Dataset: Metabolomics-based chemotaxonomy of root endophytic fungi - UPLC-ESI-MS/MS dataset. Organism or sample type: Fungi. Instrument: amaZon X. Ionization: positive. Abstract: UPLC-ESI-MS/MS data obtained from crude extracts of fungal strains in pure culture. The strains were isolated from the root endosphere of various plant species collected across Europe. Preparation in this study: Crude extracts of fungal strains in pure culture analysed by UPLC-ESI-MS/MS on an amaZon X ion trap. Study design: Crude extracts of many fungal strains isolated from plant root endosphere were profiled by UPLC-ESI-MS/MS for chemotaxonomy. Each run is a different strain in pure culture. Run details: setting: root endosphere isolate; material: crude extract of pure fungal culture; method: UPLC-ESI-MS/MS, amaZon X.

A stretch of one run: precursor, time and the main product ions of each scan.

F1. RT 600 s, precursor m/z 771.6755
Peak m/z | 754.218 | 740.431 | 686.357 | 685.171 | 672.471 | 672.178 | 671.355 | 645.228 | 629.053 | 600.366
Rel. Int. | 598 | 528 | 580 | 380 | 412 | 999 | 448 | 661 | 489 | 416

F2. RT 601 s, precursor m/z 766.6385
Peak m/z | 750.312 | 749.384 | 746.397 | 730.257 | 729.165 | 720.273 | 683.485 | 616.880 | 570.990 | 494.182
Rel. Int. | 380 | 762 | 571 | 373 | 999 | 388 | 568 | 480 | 441 | 454

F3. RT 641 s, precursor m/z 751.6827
Peak m/z | 734.505 | 733.482 | 732.382 | 723.397 | 711.266 | 669.241 | 570.074 | 569.172 | 294.061 | 273.048
Rel. Int. | 259 | 194 | 197 | 213 | 192 | 190 | 175 | 999 | 186 | 271

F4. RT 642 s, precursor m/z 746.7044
Peak m/z | 730.524 | 729.573 | 729.318 | 612.084 | 605.523 | 604.458 | 548.202 | 547.136 | 352.897 | 322.053
Rel. Int. | 165 | 115 | 164 | 107 | 108 | 233 | 155 | 999 | 115 | 149

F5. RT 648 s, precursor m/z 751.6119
Peak m/z | 736.303 | 734.640 | 711.258 | 709.354 | 709.154 | 588.452 | 570.314 | 540.272 | 449.053 | 336.241
Rel. Int. | 482 | 558 | 999 | 579 | 449 | 459 | 768 | 386 | 675 | 434

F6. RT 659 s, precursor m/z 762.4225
Peak m/z | 745.348 | 744.331 | 743.418 | 408.941 | 407.945 | 378.914 | 377.973 | 334.980 | 333.960 | 332.018
Rel. Int. | 200 | 442 | 81 | 142 | 999 | 107 | 198 | 445 | 501 | 90

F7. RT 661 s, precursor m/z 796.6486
Peak m/z | 780.244 | 779.370 | 778.398 | 704.268 | 675.262 | 674.325 | 625.454 | 457.918 | 442.922 | 441.962
Rel. Int. | 160 | 298 | 999 | 358 | 181 | 202 | 173 | 150 | 156 | 160

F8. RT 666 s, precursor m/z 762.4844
Peak m/z | 745.636 | 681.305 | 680.354 | 678.178 | 631.304 | 607.179 | 574.060 | 521.116 | 479.378 | 448.897
Rel. Int. | 948 | 999 | 841 | 682 | 502 | 605 | 613 | 747 | 888 | 642

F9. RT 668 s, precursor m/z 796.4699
Peak m/z | 779.534 | 778.414 | 777.338 | 676.447 | 675.626 | 675.394 | 650.084 | 563.243 | 547.961 | 468.272
Rel. Int. | 105 | 227 | 197 | 496 | 131 | 999 | 131 | 104 | 113 | 116

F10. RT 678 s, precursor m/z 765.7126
Peak m/z | 748.645 | 747.167 | 666.085 | 657.991 | 570.202 | 569.192 | 552.022 | 510.289 | 354.834 | 352.911
Rel. Int. | 205 | 433 | 209 | 223 | 708 | 999 | 266 | 316 | 229 | 213

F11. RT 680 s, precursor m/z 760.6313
Peak m/z | 744.199 | 743.525 | 741.228 | 643.147 | 633.178 | 569.929 | 548.226 | 547.199 | 358.084 | 283.994
Rel. Int. | 202 | 208 | 350 | 227 | 186 | 194 | 552 | 999 | 181 | 198

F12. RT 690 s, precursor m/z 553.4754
Peak m/z | 536.430 | 523.147 | 495.117 | 419.895 | 418.933 | 405.022 | 390.896 | 300.864 | 284.928 | 256.027
Rel. Int. | 108 | 92 | 38 | 315 | 999 | 43 | 79 | 43 | 84 | 55

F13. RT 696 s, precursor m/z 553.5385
Peak m/z | 536.178 | 520.084 | 508.179 | 504.084 | 420.185 | 418.979 | 403.928 | 324.181 | 284.895 | 283.338
Rel. Int. | 949 | 378 | 197 | 221 | 391 | 999 | 294 | 416 | 187 | 459

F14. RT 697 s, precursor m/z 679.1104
Peak m/z | 677.378 | 647.350 | 635.364 | 619.326 | 618.989 | 605.214 | 599.249 | 598.158 | 597.154 | 596.352
Rel. Int. | 999 | 141 | 156 | 161 | 145 | 239 | 142 | 475 | 258 | 136

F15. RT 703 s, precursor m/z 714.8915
Peak m/z | 698.359 | 697.334 | 697.036 | 696.360 | 695.388 | 642.267 | 641.340 | 640.361 | 435.100 | 433.093
Rel. Int. | 87 | 202 | 102 | 999 | 62 | 61 | 168 | 386 | 45 | 49

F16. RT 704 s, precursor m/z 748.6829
Peak m/z | 731.481 | 700.419 | 591.383 | 512.098 | 511.072 | 510.048 | 461.960 | 413.978 | 387.937 | 354.132
Rel. Int. | 48 | 124 | 136 | 72 | 350 | 999 | 156 | 58 | 53 | 42

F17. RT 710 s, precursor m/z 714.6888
Peak m/z | 697.706 | 697.244 | 696.270 | 678.241 | 640.595 | 640.345 | 628.022 | 452.043 | 450.243 | 433.066
Rel. Int. | 631 | 557 | 614 | 480 | 533 | 914 | 537 | 645 | 598 | 999

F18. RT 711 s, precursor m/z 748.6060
Peak m/z | 732.510 | 730.590 | 729.427 | 728.591 | 702.510 | 667.399 | 591.475 | 511.058 | 510.090 | 464.986
Rel. Int. | 479 | 999 | 681 | 527 | 476 | 455 | 782 | 830 | 850 | 903

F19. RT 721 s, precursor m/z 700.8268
Peak m/z | 682.460 | 681.868 | 681.529 | 614.397 | 602.132 | 549.428 | 531.201 | 517.272 | 515.365 | 245.053
Rel. Int. | 646 | 891 | 999 | 589 | 617 | 803 | 851 | 644 | 639 | 761

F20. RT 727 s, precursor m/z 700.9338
Peak m/z | 684.510 | 683.764 | 682.704 | 681.689 | 667.242 | 482.124 | 407.209 | 364.376 | 335.116 | 284.115
Rel. Int. | 525 | 450 | 602 | 999 | 464 | 750 | 534 | 401 | 354 | 337

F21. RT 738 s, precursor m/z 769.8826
Peak m/z | 752.450 | 722.377 | 688.341 | 687.322 | 666.085 | 597.356 | 515.301 | 514.129 | 513.203 | 489.140
Rel. Int. | 313 | 444 | 677 | 300 | 215 | 688 | 221 | 343 | 999 | 935

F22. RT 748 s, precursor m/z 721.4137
Peak m/z | 719.706 | 719.419 | 704.354 | 703.352 | 702.529 | 677.363 | 554.303 | 397.178 | 372.962 | 339.049
Rel. Int. | 182 | 999 | 206 | 308 | 197 | 134 | 146 | 120 | 140 | 429

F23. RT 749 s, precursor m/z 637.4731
Peak m/z | 619.258 | 521.241 | 491.187 | 478.138 | 380.089 | 360.116 | 356.999 | 339.050 | 337.150 | 300.961
Rel. Int. | 402 | 243 | 999 | 400 | 632 | 252 | 340 | 343 | 548 | 614

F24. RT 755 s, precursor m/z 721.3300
Peak m/z | 719.426 | 704.280 | 703.294 | 702.515 | 647.333 | 591.335 | 578.364 | 437.147 | 407.116 | 397.101
Rel. Int. | 999 | 282 | 260 | 379 | 409 | 254 | 298 | 525 | 272 | 637

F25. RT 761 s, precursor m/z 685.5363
Peak m/z | 668.546 | 667.594 | 666.649 | 648.730 | 648.461 | 603.169 | 516.249 | 488.772 | 448.991 | 356.338
Rel. Int. | 173 | 706 | 999 | 99 | 100 | 110 | 70 | 99 | 72 | 70

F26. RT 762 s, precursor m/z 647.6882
Peak m/z | 592.281 | 591.287 | 479.078 | 442.081 | 441.133 | 403.047 | 384.962 | 346.943 | 328.964 | 290.824
Rel. Int. | 185 | 830 | 107 | 158 | 999 | 95 | 194 | 152 | 244 | 154

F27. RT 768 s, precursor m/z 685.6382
Peak m/z | 668.587 | 667.957 | 667.610 | 666.644 | 649.524 | 648.423 | 639.379 | 471.838 | 459.742 | 371.150
Rel. Int. | 194 | 63 | 292 | 999 | 77 | 65 | 162 | 55 | 66 | 58

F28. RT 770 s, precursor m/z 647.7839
Peak m/z | 592.329 | 591.326 | 479.067 | 442.138 | 441.911 | 441.067 | 385.952 | 385.085 | 347.925 | 288.885
Rel. Int. | 141 | 331 | 86 | 129 | 236 | 999 | 92 | 229 | 94 | 145

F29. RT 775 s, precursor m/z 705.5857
Peak m/z | 686.275 | 564.395 | 560.117 | 526.178 | 504.180 | 475.252 | 426.085 | 423.134 | 341.053 | 199.959
Rel. Int. | 431 | 437 | 597 | 420 | 533 | 557 | 449 | 442 | 999 | 402

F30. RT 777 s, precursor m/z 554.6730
Peak m/z | 508.058 | 480.272 | 312.128 | 311.190 | 299.232 | 298.125 | 284.264 | 283.171 | 282.084 | 270.137
Rel. Int. | 344 | 190 | 271 | 759 | 173 | 656 | 398 | 545 | 177 | 999

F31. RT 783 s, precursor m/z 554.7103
Peak m/z | 536.060 | 520.460 | 492.772 | 361.035 | 312.168 | 311.162 | 299.036 | 298.033 | 283.234 | 270.069
Rel. Int. | 395 | 473 | 332 | 791 | 474 | 999 | 533 | 496 | 696 | 729

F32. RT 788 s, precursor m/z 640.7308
Peak m/z | 623.303 | 622.644 | 484.991 | 472.085 | 383.023 | 358.073 | 311.216 | 284.083 | 283.835 | 283.107
Rel. Int. | 98 | 42 | 42 | 47 | 63 | 50 | 183 | 130 | 61 | 999

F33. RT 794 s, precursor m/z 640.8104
Peak m/z | 623.149 | 621.459 | 543.273 | 507.366 | 404.241 | 285.083 | 284.147 | 283.100 | 276.991 | 242.928
Rel. Int. | 223 | 206 | 115 | 189 | 201 | 114 | 214 | 999 | 117 | 142

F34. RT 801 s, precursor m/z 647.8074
Peak m/z | 630.327 | 592.287 | 591.264 | 535.156 | 442.046 | 441.091 | 385.008 | 346.967 | 329.022 | 290.958
Rel. Int. | 144 | 115 | 398 | 89 | 267 | 999 | 396 | 192 | 183 | 178

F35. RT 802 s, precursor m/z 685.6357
Peak m/z | 669.376 | 668.672 | 668.476 | 667.600 | 666.823 | 666.608 | 650.414 | 648.398 | 526.241 | 363.028
Rel. Int. | 58 | 81 | 96 | 457 | 205 | 999 | 137 | 92 | 54 | 60

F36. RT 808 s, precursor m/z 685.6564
Peak m/z | 670.460 | 669.348 | 668.558 | 667.572 | 667.299 | 666.611 | 648.569 | 516.962 | 514.174 | 427.150
Rel. Int. | 101 | 99 | 369 | 486 | 135 | 999 | 131 | 86 | 91 | 188

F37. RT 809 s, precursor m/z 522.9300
Peak m/z | 479.153 | 299.140 | 298.254 | 298.126 | 296.178 | 271.138 | 270.334 | 270.143 | 268.302 | 212.053
Rel. Int. | 237 | 268 | 68 | 340 | 242 | 300 | 167 | 999 | 72 | 78

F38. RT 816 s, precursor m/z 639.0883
Peak m/z | 623.459 | 579.213 | 575.490 | 555.053 | 549.210 | 463.053 | 391.053 | 377.116 | 311.244 | 283.084
Rel. Int. | 299 | 353 | 230 | 240 | 288 | 999 | 319 | 451 | 331 | 430

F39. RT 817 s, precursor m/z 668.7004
Peak m/z | 652.390 | 633.403 | 627.118 | 585.147 | 563.397 | 499.459 | 491.107 | 410.021 | 311.083 | 283.138
Rel. Int. | 257 | 254 | 245 | 264 | 293 | 270 | 262 | 243 | 999 | 432

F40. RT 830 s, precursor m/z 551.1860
Peak m/z | 535.398 | 507.209 | 491.490 | 299.257 | 299.058 | 298.222 | 296.209 | 294.990 | 187.989
Rel. Int. | 55 | 67 | 67 | 50 | 221 | 999 | 107 | 75 | 37

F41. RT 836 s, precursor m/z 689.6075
Peak m/z | 658.272 | 643.491 | 622.487 | 620.428 | 563.212 | 494.366 | 417.241 | 373.085 | 310.209 | 264.000
Rel. Int. | 580 | 551 | 999 | 579 | 608 | 804 | 525 | 687 | 469 | 960

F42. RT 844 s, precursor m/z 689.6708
Peak m/z | 672.490 | 662.459 | 653.228 | 651.367 | 645.336 | 622.447 | 509.210 | 351.056 | 331.023 | 300.272
Rel. Int. | 639 | 999 | 587 | 490 | 520 | 898 | 927 | 395 | 788 | 619

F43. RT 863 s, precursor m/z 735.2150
Peak m/z | 655.331 | 654.269 | 653.295 | 652.653 | 520.195 | 519.192 | 517.170 | 502.239 | 501.195 | 385.059
Rel. Int. | 115 | 593 | 999 | 93 | 180 | 653 | 119 | 361 | 910 | 194

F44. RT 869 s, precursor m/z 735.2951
Peak m/z | 716.634 | 704.542 | 655.271 | 654.314 | 653.285 | 651.213 | 633.366 | 502.177 | 478.049 | 402.272
Rel. Int. | 817 | 441 | 512 | 718 | 484 | 768 | 470 | 999 | 611 | 428

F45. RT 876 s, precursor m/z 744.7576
Peak m/z | 675.383 | 666.448 | 665.629 | 665.384 | 664.371 | 663.509 | 663.325 | 609.303 | 607.297
Rel. Int. | 23 | 36 | 25 | 98 | 627 | 135 | 999 | 36 | 70

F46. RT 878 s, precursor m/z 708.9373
Peak m/z | 665.376 | 664.596 | 664.317 | 663.646 | 663.421 | 609.350 | 608.345 | 607.311 | 551.270
Rel. Int. | 59 | 28 | 510 | 87 | 999 | 42 | 148 | 290 | 25

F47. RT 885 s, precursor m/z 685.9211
Peak m/z | 667.382 | 640.187 | 639.490 | 601.397 | 573.242 | 557.303 | 542.054 | 498.085 | 389.053 | 255.866
Rel. Int. | 999 | 346 | 351 | 903 | 865 | 453 | 517 | 428 | 435 | 635

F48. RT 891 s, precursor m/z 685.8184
Peak m/z | 609.335 | 603.117 | 548.209 | 529.182 | 515.223 | 498.084 | 483.240 | 435.053 | 341.147 | 300.115
Rel. Int. | 142 | 999 | 220 | 488 | 354 | 168 | 253 | 171 | 191 | 207

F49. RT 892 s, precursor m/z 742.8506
Peak m/z | 665.296 | 664.353 | 663.794 | 663.377 | 662.782 | 608.361 | 607.374
Rel. Int. | 42 | 371 | 31 | 999 | 23 | 109 | 145

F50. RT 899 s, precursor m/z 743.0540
Peak m/z | 665.338 | 664.500 | 664.374 | 663.651 | 663.365 | 609.406 | 608.303 | 607.251
Rel. Int. | 38 | 48 | 282 | 24 | 999 | 21 | 121 | 123

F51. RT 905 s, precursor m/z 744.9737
Peak m/z | 675.199 | 667.316 | 665.381 | 664.354 | 663.350 | 609.326 | 608.296 | 607.341 | 465.428 | 461.991
Rel. Int. | 99 | 94 | 338 | 999 | 272 | 116 | 185 | 170 | 85 | 85

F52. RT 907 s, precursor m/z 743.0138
Peak m/z | 666.428 | 665.344 | 664.382 | 663.587 | 663.358 | 662.219 | 622.210 | 608.226 | 607.304 | 463.022
Rel. Int. | 35 | 54 | 332 | 52 | 999 | 33 | 25 | 85 | 187 | 46

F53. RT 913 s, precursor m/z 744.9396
Peak m/z | 743.434 | 665.313 | 664.318 | 663.087 | 608.290 | 607.503 | 553.210 | 477.178 | 464.147 | 449.928
Rel. Int. | 98 | 260 | 999 | 88 | 367 | 113 | 66 | 80 | 96 | 72

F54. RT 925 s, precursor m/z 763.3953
Peak m/z | 683.429 | 682.377 | 681.369 | 549.196 | 548.252 | 547.303 | 530.208 | 529.215 | 414.047 | 413.105
Rel. Int. | 599 | 999 | 460 | 158 | 555 | 343 | 549 | 479 | 185 | 226

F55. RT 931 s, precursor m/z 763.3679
Peak m/z | 743.616 | 727.148 | 682.353 | 680.808 | 663.584 | 621.272 | 549.116 | 546.178 | 535.087 | 492.084
Rel. Int. | 357 | 821 | 699 | 546 | 301 | 616 | 336 | 999 | 428 | 873

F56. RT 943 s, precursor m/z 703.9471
Peak m/z | 621.336 | 571.313 | 570.217 | 569.422 | 569.224 | 434.991 | 427.272 | 418.913 | 263.028 | 243.148
Rel. Int. | 138 | 146 | 378 | 138 | 999 | 124 | 75 | 504 | 173 | 78

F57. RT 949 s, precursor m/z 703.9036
Peak m/z | 659.491 | 658.365 | 623.336 | 579.335 | 577.117 | 570.193 | 569.222 | 418.961 | 349.861 | 262.924
Rel. Int. | 244 | 225 | 158 | 120 | 131 | 311 | 999 | 174 | 178 | 448

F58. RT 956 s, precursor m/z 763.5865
Peak m/z | 743.554 | 705.053 | 684.242 | 683.482 | 682.901 | 682.294 | 681.392 | 665.334 | 533.021 | 482.254
Rel. Int. | 581 | 418 | 503 | 562 | 669 | 446 | 999 | 390 | 322 | 316

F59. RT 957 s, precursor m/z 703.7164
Peak m/z | 686.465 | 672.506 | 603.147 | 570.428 | 569.244 | 517.335 | 435.116 | 397.210 | 396.053 | 311.274
Rel. Int. | 624 | 999 | 879 | 868 | 920 | 634 | 652 | 973 | 665 | 736

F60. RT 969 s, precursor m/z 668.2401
Peak m/z | 588.540 | 588.305 | 587.282 | 586.337
Rel. Int. | 26 | 150 | 999 | 475

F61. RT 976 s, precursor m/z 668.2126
Peak m/z | 666.272 | 622.365 | 589.349 | 589.084 | 588.345 | 587.335 | 586.485 | 586.150 | 554.338 | 220.959
Rel. Int. | 205 | 43 | 43 | 80 | 236 | 999 | 408 | 249 | 52 | 102
